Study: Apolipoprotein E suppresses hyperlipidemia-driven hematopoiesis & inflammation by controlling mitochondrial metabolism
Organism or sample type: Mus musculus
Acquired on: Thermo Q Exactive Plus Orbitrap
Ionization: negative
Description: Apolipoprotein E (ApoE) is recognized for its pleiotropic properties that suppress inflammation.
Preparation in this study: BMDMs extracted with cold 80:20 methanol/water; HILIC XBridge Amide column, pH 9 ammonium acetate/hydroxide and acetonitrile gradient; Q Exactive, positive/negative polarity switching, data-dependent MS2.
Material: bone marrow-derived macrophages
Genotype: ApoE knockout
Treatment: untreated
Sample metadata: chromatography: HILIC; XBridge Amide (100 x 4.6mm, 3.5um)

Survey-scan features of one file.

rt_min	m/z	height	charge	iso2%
7.65	128.0715	4.4e4	-	-
7.65	406.9909	4.2e4	-	-
7.65	276.4796	4.1e4	-	-
7.68	128.0387	7.6e5	-	-
7.68	329.4831	3.6e5	-	-
7.68	128.0415	3.0e5	-	-
7.68	462.9897	2.9e5	-	-
7.68	123.9494	2.8e5	-	-
7.68	355.9848	2.7e5	-	-
7.68	383.4850	1.7e5	-	-
7.68	327.4860	1.5e5	-	-
7.68	696.0028	1.4e5	-	-
7.68	428.9855	1.1e5	-	-
7.68	384.4835	1.1e5	-	-
7.68	516.6581	1.0e5	3	-
7.68	496.3280	7.5e4	-	-
7.68	840.0111	6.8e4	-	-
7.68	481.9887	6.2e4	-	-
7.68	839.3460	5.1e4	-	-
7.68	413.9812	4.8e4	-	-
7.68	487.4940	4.8e4	-	-
7.68	543.4924	4.5e4	-	-
7.68	695.0031	4.2e4	-	-
7.68	639.6696	4.0e4	-	-
7.68	126.9052	3.8e4	-	-
7.71	195.9763	1.0e6	-	-
7.71	193.9792	7.5e5	-	-
7.71	89.9698	7.1e5	-	-
7.71	197.9733	5.0e5	-	-
7.71	144.9701	4.4e5	-	-
7.71	354.9863	2.7e5	-	-
7.71	125.9465	2.5e5	-	-
7.71	301.9829	2.4e5	-	-
7.71	498.9907	2.4e5	-	-
7.71	499.6566	2.2e5	-	-
7.71	409.9867	2.1e5	-	-
7.71	357.9819	2.1e5	-	-
7.71	464.9868	2.1e5	-	-
7.71	106.9228	1.9e5	-	-
7.71	331.4801	1.9e5	-	-
7.71	515.9926	1.9e5	1	74
7.71	303.9799	1.8e5	-	-
7.71	463.9881	1.8e5	-	-
7.71	133.0142	1.7e5	-	-
7.71	250.9763	1.7e5	-	-
7.71	497.6592	1.6e5	-	-
7.71	695.3374	1.6e5	-	-
7.71	246.9824	1.6e5	-	-
7.71	496.9934	1.5e5	-	-
7.71	382.4865	1.4e5	-	-
7.71	427.6545	1.4e5	-	-
7.71	408.9879	1.3e5	-	-
7.71	696.6687	1.2e5	-	-
7.71	445.9875	1.2e5	-	-
7.71	490.4894	1.1e5	-	-
7.71	553.3244	1.1e5	-	-
7.71	489.4909	1.1e5	-	-
7.71	353.9877	1.1e5	-	-
7.71	410.9850	1.1e5	-	-
7.71	838.0138	1.1e5	-	-
7.71	299.9858	1.0e5	-	-
7.71	97.9649	1.0e5	-	-
7.71	491.4880	9.6e4	-	-
7.71	437.4865	9.1e4	-	-
7.71	551.9929	9.0e4	-	-
7.71	332.4787	8.7e4	-	-
7.71	501.6533	8.5e4	-	-
7.71	127.9436	7.8e4	-	-
7.71	446.6528	7.7e4	-	-
7.71	434.4904	7.4e4	-	-
7.71	305.9770	7.4e4	-	-
7.71	697.3346	7.1e4	-	-
7.71	492.4865	7.0e4	-	-
7.71	302.9812	6.9e4	-	-
7.71	659.3335	6.7e4	-	-
7.71	352.9894	6.4e4	-	-
7.71	677.6698	6.2e4	-	-
7.71	730.0062	6.0e4	-	-
7.71	410.6517	5.9e4	-	-
7.71	443.9908	5.8e4	-	-
7.71	252.9734	5.5e4	-	-
7.71	466.9837	5.3e4	-	-
7.71	438.4852	5.2e4	-	-
7.71	640.3360	4.9e4	-	-
7.71	838.6799	4.7e4	-	-
7.71	642.9980	4.6e4	-	-
7.71	661.3309	3.4e4	-	-
7.74	74.9403	7.9e5	-	-
7.74	356.9835	3.2e5	-	-
7.74	328.4846	3.2e5	-	-
7.74	248.9794	2.3e5	-	-
7.74	63.9925	1.7e5	-	-
7.74	108.9198	1.6e5	-	-
7.74	693.3406	1.5e5	-	-
7.74	61.9866	1.3e5	-	-
7.74	381.4881	1.2e5	-	-
7.74	411.9837	1.1e5	-	-
7.74	199.9704	1.1e5	-	-
7.74	128.1862	1.1e5	-	-
7.74	358.9803	9.7e4	-	-
7.74	660.0000	8.3e4	-	-
7.74	127.7366	8.1e4	-	-
7.74	62.9853	7.6e4	-	-
7.74	641.0009	6.0e4	-	-
7.74	117.0151	5.7e4	-	-
7.74	62.0061	4.7e4	-	-
7.74	514.9940	4.4e4	-	-
7.74	482.6544	4.4e4	-	-
7.74	88.9883	4.4e4	-	-
7.74	596.4973	3.9e4	-	-
7.74	597.4965	3.4e4	-	-
7.77	136.8632	6.5e5	-	-
7.77	127.9964	1.5e5	-	-
7.77	150.0231	1.1e5	-	-
7.77	132.0301	9.0e4	-	-
7.79	330.9193	7.5e5	-	-
7.79	289.1018	6.0e5	-	-
7.79	251.9453	4.1e5	-	-
7.79	234.9310	3.8e5	-	-
7.79	312.9087	3.4e5	-	-
7.79	112.9856	3.3e5	-	-
7.79	197.9581	3.2e5	-	-
7.79	332.9161	3.2e5	-	-
7.79	124.9915	3.0e5	-	-
7.79	253.9416	2.7e5	-	-
7.79	276.9317	2.0e5	-	-
7.79	110.9855	1.8e5	-	-
7.79	258.9210	1.7e5	-	-
7.79	129.0325	1.7e5	-	-
7.79	278.9379	1.6e5	-	-
7.79	236.9280	1.6e5	-	-
7.79	314.9055	1.6e5	-	-
7.79	356.9159	1.6e5	-	-
7.79	199.9542	1.2e5	-	-
7.79	138.8603	1.1e5	-	-
7.79	311.9122	9.8e4	-	-
7.79	135.9026	9.7e4	-	-
7.79	180.8598	7.8e4	-	-
7.82	369.0688	1.0e6	1	37
7.82	177.0770	9.0e5	-	-
7.82	130.8893	8.8e5	-	-
7.82	276.9782	7.7e5	-	-
7.82	128.8922	7.6e5	-	-
7.82	333.0919	6.9e5	-	-
7.82	176.9614	5.8e5	-	-
7.82	254.9387	5.8e5	-	-
7.82	167.9893	5.2e5	-	-
7.82	215.0330	5.2e5	-	-
7.82	229.0485	5.1e5	-	-
7.82	173.0457	4.9e5	-	-
7.82	211.0977	4.8e5	-	-
7.82	164.0355	4.6e5	-	-
7.82	173.9680	4.6e5	-	-
7.82	191.0926	4.5e5	-	-
7.82	166.8355	4.1e5	-	-
7.82	216.9814	3.8e5	-	-
7.82	128.0305	3.7e5	-	-
7.82	144.8698	3.7e5	-	-
7.82	257.1030	3.6e5	-	-
7.82	128.0315	3.5e5	-	-
7.82	229.1445	3.5e5	-	-
7.82	146.8668	3.4e5	-	-
7.82	217.1083	3.3e5	-	-
7.82	209.9343	3.2e5	-	-
7.82	271.1188	3.0e5	-	-
7.82	132.8864	3.0e5	-	-
7.82	188.0929	3.0e5	-	-
7.82	205.1083	2.8e5	-	-
7.82	207.0664	2.7e5	-	-
7.82	275.9818	2.6e5	-	-
7.82	171.0777	2.6e5	-	-
7.82	169.0621	2.3e5	-	-
7.82	329.9230	2.3e5	-	-
7.82	115.0037	2.1e5	-	-
7.82	192.0668	1.9e5	-	-
7.82	241.1083	1.9e5	-	-
7.82	231.0456	1.9e5	-	-
7.82	137.0245	1.7e5	-	-
7.82	283.1189	1.6e5	-	-
7.82	303.1452	1.6e5	-	-
7.82	189.1133	1.5e5	-	-
7.82	103.0037	1.4e5	-	-
7.82	174.0773	1.3e5	-	-
7.82	255.1239	1.3e5	-	-
7.82	319.2415	1.1e5	-	-
7.82	166.0276	1.0e5	-	-
7.85	142.0510	1.1e6	-	-
7.85	270.9755	1.1e6	-	-
7.85	211.0088	9.5e5	-	-
7.85	201.0578	9.0e5	-	-
7.85	187.0610	8.6e5	-	-
7.85	115.0765	8.5e5	-	-
7.85	132.9544	8.3e5	-	-
7.85	189.0769	8.2e5	-	-
7.85	257.1396	8.2e5	-	-
7.85	217.0719	7.7e5	-	-
7.85	321.0812	7.2e5	-	-
7.85	273.1344	6.8e5	-	-
7.85	114.0245	6.7e5	-	-
7.85	245.1031	6.6e5	-	-
7.85	177.0406	6.6e5	-	-
7.85	171.0665	6.5e5	1	-
7.85	203.0927	6.5e5	-	-
7.85	251.1058	6.3e5	-	-
7.85	259.1188	6.2e5	-	-
7.85	229.1082	5.7e5	-	-
7.85	225.0440	5.7e5	-	-
7.85	166.0641	5.7e5	-	-
7.85	146.0824	5.1e5	-	-
7.85	211.0283	4.9e5	-	-
7.85	271.1552	4.9e5	-	-
7.85	234.0488	4.7e5	-	-
7.85	250.9818	4.7e5	-	-
7.85	96.9220	4.6e5	-	-
7.85	314.9827	4.3e5	-	-
7.85	243.1239	4.3e5	-	-
7.85	161.0821	4.2e5	-	-
7.85	229.1347	4.2e5	-	-
7.85	287.9898	3.7e5	-	-
7.85	221.0455	3.7e5	-	-
7.85	331.0336	3.5e5	-	-
7.85	203.0562	3.4e5	-	-
7.85	185.0458	3.2e5	-	-
7.85	199.0977	3.1e5	-	-
7.85	244.1000	2.9e5	-	-
7.85	219.0875	2.8e5	-	-
7.85	197.0222	2.7e5	-	-
7.85	190.0723	2.7e5	-	-
7.85	113.0245	2.6e5	-	-
7.85	175.0420	2.4e5	-	-
7.85	186.0774	2.4e5	-	-
7.85	172.0981	2.4e5	-	-
7.85	224.0101	2.4e5	-	-
7.85	245.1395	2.3e5	-	-
7.85	213.1133	2.1e5	-	-
7.85	227.1291	2.1e5	-	-
7.85	227.0925	2.1e5	-	-
7.85	273.1707	2.0e5	-	-
7.85	119.9471	2.0e5	-	-
7.85	168.8325	1.9e5	-	-
7.85	267.0544	1.9e5	-	-
7.85	371.1052	1.9e5	-	-
7.85	252.8809	1.8e5	-	-
7.85	213.0769	1.7e5	-	-
7.85	168.0612	1.7e5	-	-
7.85	219.1013	1.7e5	-	-
7.85	157.0138	1.7e5	-	-
7.85	118.0511	1.7e5	-	-
7.85	231.1238	1.6e5	-	-
7.85	126.0311	1.6e5	-	-
7.85	261.0980	1.5e5	-	-
7.85	131.9569	1.5e5	-	-
7.85	99.0087	1.5e5	-	-
7.85	101.0608	1.5e5	-	-
7.85	128.0751	1.5e5	-	-
7.85	127.0150	1.5e5	-	-
7.85	249.0782	1.4e5	-	-
7.85	217.0298	1.4e5	-	-
7.85	148.8637	1.4e5	-	-
7.85	209.0586	1.4e5	-	-
7.85	135.9211	1.4e5	-	-
7.85	225.0535	1.1e5	-	-
7.85	128.0888	1.1e5	-	-
7.85	253.1446	1.0e5	-	-
7.85	100.0404	9.9e4	-	-
7.85	223.0744	9.4e4	-	-
7.88	201.0770	1.0e6	-	-
7.88	92.0346	7.8e5	-	-
7.88	243.0623	5.5e5	-	-
7.88	99.0450	4.4e5	-	-
7.88	152.9367	3.7e5	-	-
7.88	145.0619	3.7e5	-	-
7.88	112.8959	3.4e5	-	-
7.88	85.0047	3.0e5	-	-
7.88	156.0667	2.3e5	-	-
7.88	128.0105	2.0e5	-	-
7.88	185.1184	1.8e5	-	-
7.88	204.0433	1.7e5	-	-
7.88	127.0402	1.3e5	-	-
7.88	166.8605	1.2e5	-	-
7.88	127.8837	1.1e5	-	-
7.88	150.8868	1.0e5	-	-
7.88	127.9832	9.9e4	-	-
7.88	241.1446	9.0e4	-	-
7.88	112.9994	7.9e4	-	-
7.90	88.9367	9.5e5	-	-
7.90	89.0551	8.6e5	-	-
7.90	89.1982	7.6e5	-	-
7.90	179.0562	7.0e5	-	-
7.90	148.9802	6.2e5	-	-
7.90	89.0153	5.6e5	-	-
7.90	129.0194	4.6e5	-	-
7.90	88.9382	3.4e5	-	-
7.90	102.0196	3.4e5	-	-
7.90	252.9794	3.2e5	-	-
7.90	89.0346	3.2e5	-	-
7.90	187.1348	2.9e5	-	-
7.90	154.9339	2.6e5	-	-
7.90	206.9917	2.1e5	-	-
7.90	187.5713	2.0e5	-	-
7.90	199.1339	1.1e5	-	-
7.90	127.0766	1.1e5	-	-
7.90	169.0872	1.1e5	-	-
7.90	86.0252	9.6e4	-	-
7.90	159.0857	9.3e4	-	-
7.90	199.0614	9.3e4	-	-
7.93	162.9571	1.1e6	-	-
7.93	171.0274	1.1e6	-	-
7.93	173.1183	5.1e5	-	-
7.93	187.0016	4.6e5	-	-
7.93	222.9691	3.5e5	-	-
7.93	247.0137	3.2e5	-	-
7.93	164.9544	2.8e5	-	-
7.93	165.0110	2.8e5	-	-
7.93	134.0473	2.3e5	-	-
7.93	261.0467	1.8e5	-	-
7.93	112.0405	1.5e5	-	-
7.93	131.0845	1.4e5	-	-
7.93	110.0248	1.1e5	-	-
7.93	185.0126	9.5e4	-	-
7.93	213.1497	8.8e4	-	-
7.93	199.0194	8.6e4	-	-
7.93	316.7230	8.3e4	-	-
7.93	117.0387	7.5e4	-	-
7.96	216.0878	7.8e5	-	-
7.96	80.9752	7.7e5	-	-
7.96	89.0480	7.6e5	-	-
7.96	157.0621	4.8e5	-	-
7.96	168.9144	4.8e5	-	-
7.96	158.9101	4.0e5	-	-
7.96	243.9681	3.8e5	-	-
7.96	82.9722	3.6e5	-	-
7.96	252.0646	3.4e5	-	-
7.96	170.9113	2.8e5	-	-
7.96	147.0301	2.8e5	-	-
7.96	159.1027	2.7e5	-	-
7.96	194.9557	2.7e5	-	-
7.96	231.0683	2.4e5	-	-
7.96	231.0362	2.2e5	-	-
7.96	89.1996	2.0e5	-	-
7.96	199.0378	1.9e5	-	-
7.96	128.0719	1.8e5	-	-
7.96	164.9616	1.6e5	-	-
7.96	87.0454	1.6e5	-	-
7.96	409.0612	1.3e5	-	-
7.96	130.1274	1.1e5	-	-
7.96	117.9759	7.4e4	-	-
7.99	192.9587	8.1e5	-	-
7.99	127.0014	6.7e5	-	-
7.99	117.0558	5.0e5	-	-
7.99	105.0193	4.7e5	-	-
7.99	131.0714	3.8e5	-	-
7.99	343.0894	3.4e5	-	-
7.99	408.1240	3.3e5	-	-
7.99	444.1008	2.4e5	-	-
7.99	218.8928	1.9e5	-	-
7.99	202.9876	1.5e5	-	-
7.99	345.0865	1.2e5	-	-
7.99	446.0978	1.1e5	-	-
7.99	212.0906	1.0e5	-	-
7.99	102.9567	9.6e4	-	-
7.99	285.1343	7.2e4	-	-
8.02	115.0401	9.4e5	-	-
8.02	146.0460	7.3e5	-	-
8.02	132.9003	6.9e5	-	-
8.02	172.0617	4.5e5	-	-
8.02	150.0231	4.3e5	-	-
8.02	164.8363	3.7e5	-	-
8.02	182.0460	2.9e5	-	-
8.02	142.9753	2.9e5	-	-
8.02	98.0246	2.8e5	-	-
8.02	130.0939	2.1e5	-	-
8.02	168.8363	1.8e5	-	-
8.02	165.0753	1.8e5	-	-
8.02	126.0561	1.7e5	-	-
8.02	287.1138	1.5e5	-	-
8.02	138.8902	1.4e5	-	-
8.02	255.1239	1.3e5	-	-
8.02	188.1011	1.2e5	-	-
8.02	289.0929	1.2e5	-	-
8.02	114.0197	9.9e4	-	-
8.02	138.0198	9.7e4	-	-
8.02	235.0824	8.8e4	-	-
8.02	239.0691	8.3e4	-	-
8.02	151.8742	8.3e4	-	-
8.02	169.0275	7.9e4	-	-
8.02	255.0349	7.3e4	-	-
8.02	223.0647	6.8e4	-	-
8.02	184.0620	5.9e4	-	-
8.05	241.0305	9.0e5	-	-
8.05	118.9696	7.4e5	-	-
8.05	201.8022	4.9e5	-	-
8.05	194.9060	4.8e5	-	-
8.05	137.8919	4.5e5	-	-
8.05	167.8344	4.2e5	-	-
8.05	176.9812	3.6e5	-	-
8.05	74.0249	3.5e5	-	-
8.05	243.0274	3.2e5	-	-
8.05	188.0566	3.0e5	-	-
8.05	143.0714	2.9e5	-	-
